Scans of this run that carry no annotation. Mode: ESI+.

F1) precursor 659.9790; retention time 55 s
<mz>191.0795 226.9519 177.0673 158.9679 200.0457 327.0644 192.0815 242.9301 362.9226 207.0477 347.1646 359.1787 373.1755 313.0429 388.9907 290.0136 658.3002 219.0792 193.0355 430.8999 216.0149 560.2400 389.0226 249.1222 122.9259 410.0914 314.0226 227.9580</mz>
<intensity>999 639 440 410 234 202 184 135 128 90 90 85 85 82 78 68 66 65 60 60 59 59 58 55 54 51 51 50</intensity>

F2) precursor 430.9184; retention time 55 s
<mz>158.9626 226.9526 129.1030 191.0738 159.9662 187.0725 175.1175 345.1464 207.1262 159.0753 130.0498 370.1312</mz>
<intensity>999 461 95 86 66 65 62 60 58 54 49 42</intensity>

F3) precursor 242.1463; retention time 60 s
<mz>225.1224 141.0667 170.0691 226.1278 197.1292 110.0736 142.0707 242.1448 169.0623 171.0747 185.0927 170.0410</mz>
<intensity>999 818 279 169 166 114 65 63 61 51 51 41</intensity>

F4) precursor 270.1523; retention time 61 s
<mz>211.1122 210.1277 183.1152 165.1045 212.1134 141.0666 211.0433 195.0782 153.0688 98.0606 164.1252 253.1349 213.0927 183.0624</mz>
<intensity>999 359 252 235 160 113 105 95 64 60 53 48 46 45</intensity>

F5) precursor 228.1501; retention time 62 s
<mz>169.1024 141.1055 98.0612 99.0569 228.1512 170.1062 169.0501 142.1089 211.1217</mz>
<intensity>999 853 350 168 137 134 100 88 53</intensity>

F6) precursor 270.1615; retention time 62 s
<mz>211.1054 210.1208 183.1093 270.1589 165.0980 141.0604 212.1085 195.0755 98.0586 236.1023 153.0610 110.0700 164.1137 213.0842 166.0994 120.0788</mz>
<intensity>999 357 344 235 192 155 106 94 63 61 60 51 48 48 47 47</intensity>

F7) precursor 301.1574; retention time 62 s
<mz>244.1256 127.0805 147.0730 155.0803 181.0970 245.1357 227.0949 240.1431 187.0680 284.1212 130.0638 110.0719 112.0766 175.1163 130.0425 197.0960 211.1417 199.1102 209.0829 128.0824 143.0742 156.0741 297.1609 145.0678 269.1589 181.0699 173.0937 226.1173</mz>
<intensity>999 743 510 386 187 180 168 147 100 90 82 80 75 72 70 69 69 68 67 65 65 65 63 53 52 50 50 48</intensity>

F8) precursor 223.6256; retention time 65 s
<mz>147.1133 130.0852 129.1046 104.0513 175.0885 169.1000 127.0876 110.0685 141.1044 209.1255 175.1154 139.0897 116.0699 207.1125 151.0811 120.0779 167.0810 131.0931 101.1047 178.1346 178.1002 170.0894 185.1114 97.0781 142.0960 152.0684 156.0718 177.0627</mz>
<intensity>999 862 537 409 282 264 256 251 246 241 202 167 146 138 136 120 112 105 100 95 91 88 88 85 85 83 82 81</intensity>

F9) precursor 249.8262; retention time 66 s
<mz>231.1245 110.0713 176.1176 229.1558 221.1404 112.0862 232.1263 235.1214 129.0998 238.1671 166.0622 183.1501 156.0770 195.1147 162.1040 205.1083 177.1188 111.0719 233.1071 226.1598 194.1266 209.1387 237.1348 167.1162 203.1292 118.0870 175.1160 138.0638</mz>
<intensity>999 727 339 246 168 156 150 145 120 111 102 99 97 91 76 76 73 73 68 65 62 56 53 53 48 45 42 42</intensity>

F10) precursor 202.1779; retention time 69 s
<mz>102.0937 123.1153 111.0726 156.0831 136.1011 112.0864 140.0981 103.1011 110.0748 146.1346 110.0262 113.0911 120.0791 108.0241 181.9478 121.0990 102.0689 116.0764 132.9575 105.0231 115.0855 130.0567 151.0629 175.1029 185.0209 152.1228 146.0951</mz>
<intensity>999 91 88 82 81 80 70 67 65 65 59 59 59 57 56 54 53 53 48 48 48 47 46 46 45 44 43</intensity>

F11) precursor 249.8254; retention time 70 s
<mz>110.0718 231.1204 176.1167 235.1140 129.1036 229.1514 166.0620 232.1223 112.0879 115.0860 221.1323 162.1023 195.1101 111.0754 156.0753 157.1065 140.0796 234.1234 237.1391 194.1238 183.1453 193.0991 207.1254 164.1132 212.1263 231.0723 175.1167 224.1661</mz>
<intensity>999 567 220 177 156 137 137 130 124 113 106 102 100 90 87 86 83 81 74 66 65 62 62 60 59 58 53 52</intensity>

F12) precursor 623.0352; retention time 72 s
<mz>540.0079 477.9937 558.0239 393.9730 475.9994 455.9956 415.9767 331.9539 541.0129 413.9627 289.9428 351.9575 333.9498 457.9922 287.9469 291.9414 478.9778 290.9306 245.9383 329.9652 269.9319 479.0052 477.9097 268.9890</mz>
<intensity>999 347 274 249 236 184 146 131 117 110 86 78 78 58 57 55 48 46 45 44 44 42 42 40</intensity>

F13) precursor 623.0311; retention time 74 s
<mz>623.0283 540.0033 477.9867 558.0140 393.9671 475.9908 455.9840 413.9743 415.9684 541.0046 331.9504 351.9542 478.9826 559.0194 457.9746</mz>
<intensity>999 856 322 253 160 147 141 117 111 110 99 50 40 39 38</intensity>

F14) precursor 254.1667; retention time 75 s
<mz>195.1107 167.1161 196.1137 125.0697 194.1267 98.0596</mz>
<intensity>999 226 125 97 95 40</intensity>

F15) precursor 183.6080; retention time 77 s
<mz>136.0736 119.0480 123.0421 110.0702 95.0488 147.0421 137.0769 165.0528 120.0493 124.0476</mz>
<intensity>999 590 509 234 201 159 98 93 51 41</intensity>

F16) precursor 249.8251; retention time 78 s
<mz>231.1214 110.0744 178.1279 176.1156 195.1120 232.1203 229.1519 166.0616 112.0873 223.1567 183.1471 194.1235 235.1145 157.1037 238.1597 209.1378 221.1382 115.0846 111.0734 222.1380 205.1412 195.0850 174.0979 178.1505 111.0964 193.1397 248.1450 234.1216</mz>
<intensity>999 650 299 278 223 205 197 195 179 165 151 133 121 102 101 93 90 81 79 77 75 74 73 68 67 67 63 62</intensity>

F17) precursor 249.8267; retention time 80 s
<mz>110.0701 231.1235 166.0598 178.1324 223.1531 112.0863 195.1125 176.1198 229.1548 232.1250 238.1668 221.1423 194.1283 179.1364 183.1506 235.1254 111.0758 222.1443 162.1012 234.1304 190.1271 209.1400 129.0990 237.1274 217.1108 188.1154 212.9435 122.0726</mz>
<intensity>999 812 308 288 225 196 196 182 139 128 118 118 107 96 96 95 85 84 81 73 68 66 61 60 53 47 46 45</intensity>

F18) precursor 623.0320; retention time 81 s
<mz>623.0270 540.0039 477.9877 558.0142 475.9930 393.9702 455.9868 415.9718 413.9778 541.0078 331.9534 351.9604 457.9847 289.9424 478.9813 353.9583 329.9564 373.9638 287.9482</mz>
<intensity>999 984 371 320 196 188 182 121 116 100 97 95 60 56 46 44 43 43 40</intensity>

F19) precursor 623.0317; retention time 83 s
<mz>540.0067 623.0325 477.9899 558.0173 475.9933 393.9703 455.9866 415.9724 413.9778 541.0086 331.9546 351.9597 289.9446 457.9840 291.9408 478.9844 290.9268 395.9669</mz>
<intensity>999 966 379 302 248 218 177 143 137 121 121 73 68 51 48 44 44 41</intensity>

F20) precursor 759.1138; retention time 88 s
<mz>622.0276 121.0664 623.0261 138.0945 140.0667 540.0161</mz>
<intensity>999 314 147 108 70 70</intensity>

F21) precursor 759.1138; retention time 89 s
<mz>622.0282 121.0652 623.0257 136.0645 540.0074</mz>
<intensity>999 482 125 56 47</intensity>

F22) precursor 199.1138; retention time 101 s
<mz>110.0718 178.1349 197.0923 197.1292 111.0754 156.0754 166.0621 181.1090 120.0827 175.1190</mz>
<intensity>999 139 97 90 88 66 62 61 44 43</intensity>

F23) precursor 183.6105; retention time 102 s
<mz>110.0714 136.0748 114.0555 116.0718 156.0765 111.0733 157.0968 119.0491</mz>
<intensity>999 95 79 57 54 52 52 40</intensity>

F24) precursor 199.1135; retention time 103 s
<mz>110.0723 178.1375 111.0713 120.0788 156.0765 166.0623 175.1198 154.0736 138.0652 197.1283 136.0855 190.1309</mz>
<intensity>999 89 74 57 57 53 53 52 44 42 41 40</intensity>

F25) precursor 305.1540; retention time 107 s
<mz>227.1145 244.1414 136.0757 173.1274 209.1027 203.1035 185.0926 228.1158 245.1433 155.1184 110.0716 138.0665 201.1259 174.1324 195.1119 112.0880 115.0868</mz>
<intensity>999 651 219 154 138 137 133 124 111 77 59 55 46 43 42 41 40</intensity>

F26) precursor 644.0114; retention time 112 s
<mz>487.2145 390.1615 644.0112 456.2266 299.1399 271.1405 457.2306 127.0901 188.1004 155.0841 226.1079 175.1187 171.0773 396.2013 488.2295 391.1681 258.1130 471.1844 268.1266 439.1977 143.0841 489.2159 286.1460 250.1115 458.2254 325.1453 470.1846 343.1707</mz>
<intensity>999 621 616 576 430 427 367 337 324 305 234 229 205 205 193 189 179 172 170 168 162 159 158 154 150 147 146 144</intensity>

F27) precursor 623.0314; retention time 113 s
<mz>540.0052 623.0315 477.9890 558.0160 393.9707 475.9936 455.9890 413.9763 415.9708 331.9538 541.0087 289.9436 351.9590 457.9824 478.9871 559.0164 353.9570 290.9292 395.9685 333.9485 291.9390</mz>
<intensity>999 985 381 349 234 231 182 146 122 116 116 73 72 57 49 46 46 42 42 41 41</intensity>

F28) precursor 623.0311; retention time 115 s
<mz>623.0343 540.0080 477.9904 558.0178 475.9939 393.9715 455.9882 413.9769 415.9739 541.0113 331.9536 351.9610 457.9861 289.9429 478.9859 287.9479 395.9681 290.9275 291.9389 353.9544</mz>
<intensity>999 975 356 298 240 237 200 147 134 107 101 79 74 70 52 51 47 44 43 41</intensity>

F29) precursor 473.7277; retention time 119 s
<mz>143.1174 299.1741 129.1021 187.1092 186.1224 302.0993 414.1953 171.0765 226.1221 177.0852 389.1791 171.1129 379.6658 209.0893 143.0827 244.1220 185.0922 246.1524 188.1020 215.1058 388.6721 195.0734 300.1728 359.1838 163.0874 228.1102 288.1641 244.0916</mz>
<intensity>999 493 410 263 258 208 187 176 174 154 149 142 137 129 111 111 107 105 104 99 98 95 92 90 89 89 89 88</intensity>

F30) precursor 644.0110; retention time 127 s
<mz>644.0084 244.1670 486.2247 330.1152 488.1978 187.1058 229.1192 457.1997 474.2294 373.1697 580.2947 284.1242 374.1768 367.1730 175.1187 238.1193 543.2404 201.1230 315.2026 544.2467 487.2315 302.9949 159.0017 391.1619 491.3847 263.1125 606.2209 369.1875</mz>
<intensity>999 311 276 245 138 135 129 128 127 121 102 92 88 82 78 78 78 75 72 72 71 70 69 67 65 62 62 62</intensity>

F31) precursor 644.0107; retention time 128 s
<mz>644.0140 244.1638 330.1104 580.3141 457.2054 300.1222 226.1561 486.2199 155.0823 238.1186 244.1310 309.1506 373.1713 581.3239 284.1187 543.2415 172.0783 245.1033 147.1115 216.1420 245.1639 227.1016 267.1163 328.1795 365.1981 520.1232 202.1243 487.2180</mz>
<intensity>999 866 609 362 225 173 170 169 131 130 123 117 111 109 107 99 95 95 91 89 88 86 84 80 77 77 76 74</intensity>

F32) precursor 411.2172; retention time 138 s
<mz>187.1077 311.1790 368.2061 357.1810 127.0888 340.2073 155.0767 112.0829 188.1111 228.1340 411.2159 380.2405 129.1015 211.1099 204.1346 157.1281 237.1429 283.1863 226.1509 195.0710 323.1770 351.1669 251.1583 254.1615 285.1618 339.1729 171.0821 244.1272</mz>
<intensity>999 197 130 90 79 69 67 66 66 64 61 57 54 54 50 49 49 49 48 47 44 44 43 43 43 42 42 40</intensity>

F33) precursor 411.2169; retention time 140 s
<mz>187.1073 368.2041 311.1820 155.0816 188.1102 127.0844 139.0952 340.2061 244.1277 283.1860 380.1982 268.1317 380.2426 171.0747 276.1509 357.1791 369.2083 228.1363 233.1310 294.1587 110.0697 293.1621 409.2063 129.1057 143.1192 226.1156 231.1281 262.1417</mz>
<intensity>999 303 144 121 120 112 104 101 95 95 80 76 75 72 70 66 64 62 62 62 61 55 54 51 48 48 46 46</intensity>

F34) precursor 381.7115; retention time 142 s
<mz>136.0764 215.1380 239.1478 240.1326 181.0958 129.1010 343.2324 147.0448 239.1143 380.2043 211.1164 120.0822 351.1673 232.1391 292.1297 110.0733 249.1005 367.2044 254.1488 137.0776 173.0936 240.1028 379.2074 297.1478 209.1324 362.1909 169.1395 241.1383</mz>
<intensity>999 426 298 271 266 154 107 91 91 76 73 72 70 63 61 60 60 59 59 54 52 51 51 50 49 49 48 48</intensity>

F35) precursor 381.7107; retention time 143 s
<mz>136.0752 215.1386 129.1022 239.1507 240.1338 181.0978 119.0484 239.1168 137.0752 147.0450 130.1068 343.2352 211.1154 351.1700 367.2073 232.1416 226.1581 146.0906</mz>
<intensity>999 354 313 175 126 105 96 74 73 73 70 64 52 49 44 44 43 40</intensity>

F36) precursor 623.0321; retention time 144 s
<mz>540.0068 623.0329 477.9895 558.0182 455.9878 393.9694 475.9952 415.9719 413.9766 541.0115 331.9542 351.9598 289.9436 457.9850 290.9271 478.9882 287.9486 353.9567 373.9663 269.9371 291.9393 395.9669</mz>
<intensity>999 891 413 327 221 221 219 147 144 124 119 77 62 51 50 48 47 47 47 46 44 42</intensity>

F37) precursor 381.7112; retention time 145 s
<mz>136.0759 215.1387 129.1032 240.1336 239.1515 181.0970 147.0440 119.0485 239.1123 367.2068 216.1413 343.2359 240.1001 137.0811 292.1248</mz>
<intensity>999 375 246 225 142 119 119 82 80 71 66 63 56 46 41</intensity>

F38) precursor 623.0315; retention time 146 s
<mz>540.0052 623.0319 477.9888 558.0151 475.9942 393.9708 455.9864 415.9727 541.0080 413.9773 331.9542 351.9604 457.9830 289.9424 395.9672 353.9564 478.9889 269.9389</mz>
<intensity>999 993 366 334 237 218 184 136 126 119 115 88 66 58 46 45 45 42</intensity>

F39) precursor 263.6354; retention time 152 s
<mz>110.0717 227.1137 209.1022 251.1489 166.0598 244.1674 156.0754 111.0752 228.1156 120.0807 143.1147 181.1092 141.0657 223.1519 129.1033 138.0659 178.1318 234.1236 231.1246 245.1339 169.0604</mz>
<intensity>999 812 186 144 139 126 126 107 90 90 79 76 69 59 56 53 51 48 46 45 41</intensity>

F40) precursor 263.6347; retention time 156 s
<mz>110.0714 227.1130 209.1041 234.1228 143.1173 156.0785 251.1478 181.1092 244.1642 245.1379 210.1046 228.1237 138.0669 111.0749 157.1333 147.1143 129.1033</mz>
<intensity>999 667 152 119 108 100 96 95 83 62 57 49 46 46 44 43 41</intensity>

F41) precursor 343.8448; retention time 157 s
<mz>110.0711 244.1652 129.1020 147.1130 341.1813 215.1378 120.0810 217.1339 245.1699 266.1632 245.1268 130.0879 155.0906 222.0268 248.1484 226.1559 130.0489 181.0952 249.1395 315.0510 342.1885 278.1484 313.1902 268.1254 186.0093 151.0879 171.0762 213.0871</mz>
<intensity>999 624 296 256 234 225 222 178 175 116 101 99 99 97 86 85 80 73 73 67 67 65 62 61 60 59 58 58</intensity>

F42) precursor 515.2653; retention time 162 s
<mz>244.1654 270.1074 417.1566 110.0731 259.0922 418.1620 266.1575 252.0968 148.0605 129.1031 141.0688 186.1296 226.1542 248.1444 217.1284 241.0833 201.0924 147.1100 187.1075 377.1884 130.0525 341.1793 368.0839 227.1552 272.1186 277.1008 242.1049 399.1537</mz>
<intensity>999 859 389 377 322 197 184 172 169 167 167 165 152 150 143 135 129 126 111 105 105 104 103 102 99 94 91 88</intensity>

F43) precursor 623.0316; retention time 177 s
<mz>540.0071 623.0324 477.9907 558.0173 393.9720 475.9947 455.9877 415.9727 413.9767 331.9548 541.0093 351.9603 289.9427 457.9837 478.9888 373.9620 125.9907 395.9643 559.0191 353.9547 287.9488 291.9394 329.9593</mz>
<intensity>999 954 402 368 222 221 216 160 151 129 121 77 63 60 55 50 46 45 45 45 43 43 41</intensity>

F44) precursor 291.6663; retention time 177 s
<mz>215.1393 240.1328 129.1023 136.0772 247.1032 169.1355 110.0720 159.0952 275.1049 233.1271 130.0656 268.1757 226.1544 156.0750 157.1082 143.0776 180.1016 185.1084 225.1097 130.0978 128.0685 209.1300 129.0629 137.0799 155.0767 272.1712 228.1805 261.1253</mz>
<intensity>999 808 520 340 270 217 187 187 169 160 156 153 144 137 133 128 124 121 121 116 111 111 104 104 104 100 99 98</intensity>

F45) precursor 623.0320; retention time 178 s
<mz>540.0067 623.0326 477.9900 558.0178 475.9933 393.9720 455.9875 413.9760 541.0089 331.9543 415.9745 351.9610 289.9445 457.9833 478.9894 373.9666 329.9607 353.9568 291.9411</mz>
<intensity>999 978 387 324 226 222 208 137 128 124 123 100 76 55 52 45 43 43 42</intensity>

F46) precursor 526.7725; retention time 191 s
<mz>203.1024 223.1578 341.2165 251.1483 361.1978 244.1271 224.1582 204.1062 379.2072 129.1052 110.0722 155.0820 430.2330 239.1485 127.0864 234.1234 178.1308 300.0959 240.1332 444.2506 368.1950 313.1543 242.1511 252.1513 411.7265 166.0499 257.1623 362.1994</mz>
<intensity>999 329 235 227 119 116 106 99 92 90 88 88 84 73 70 69 68 68 65 56 55 54 51 49 48 48 46 46</intensity>

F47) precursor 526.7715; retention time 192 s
<mz>203.1029 223.1544 251.1499 110.0705 244.1328 361.1967 155.0821 301.1500 226.1198 341.2199 430.2391 257.1591 379.2072 204.1020 226.1543 242.1604 244.1670 115.0872 224.1604 127.0836 270.1873 226.0848 313.1421 129.1034 323.1828 342.2193 239.1525 285.1577</mz>
<intensity>999 220 202 165 160 160 117 108 102 92 73 64 63 58 54 54 50 49 48 47 47 47 45 42 42 41 41 40</intensity>

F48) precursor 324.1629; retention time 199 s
<mz>272.1360 273.1388 213.0861 231.1241 229.1550 183.1486 110.0714 178.0918 255.1092 254.1270 200.1510 271.1482 175.1204 156.0816 112.0862 120.0778 157.1101</mz>
<intensity>999 152 135 118 116 102 80 58 56 55 54 50 49 47 46 44 43</intensity>

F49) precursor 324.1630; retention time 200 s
<mz>272.1357 273.1377 183.1489 229.1535 200.1510 213.0862 255.1105 178.0893 227.1126 254.1249 110.0708 112.0872</mz>
<intensity>999 129 109 100 93 89 63 52 45 44 43 42</intensity>

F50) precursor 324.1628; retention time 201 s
<mz>272.1349 273.1377 200.1506 229.1544 183.1484 271.1513 255.1081 213.0870</mz>
<intensity>999 122 91 88 71 65 62 56</intensity>

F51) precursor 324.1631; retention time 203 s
<mz>272.1351 273.1379 200.1503 229.1543 213.0861 183.1492 271.1528 178.0886 112.0866 255.1081</mz>
<intensity>999 125 101 95 76 72 56 53 47 46</intensity>

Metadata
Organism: Cutibacterium acnes
Acquired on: maXis
Study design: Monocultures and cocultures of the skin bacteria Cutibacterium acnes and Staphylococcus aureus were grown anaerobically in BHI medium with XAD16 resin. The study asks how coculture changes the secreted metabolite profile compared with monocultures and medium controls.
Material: culture XAD16 extract
Setting: anaerobic
Method: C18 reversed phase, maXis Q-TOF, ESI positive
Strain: KPA171202
Medium: BHI with XAD16
Extract: methanol-water (4:1)
Treatment: monoculture
Dataset: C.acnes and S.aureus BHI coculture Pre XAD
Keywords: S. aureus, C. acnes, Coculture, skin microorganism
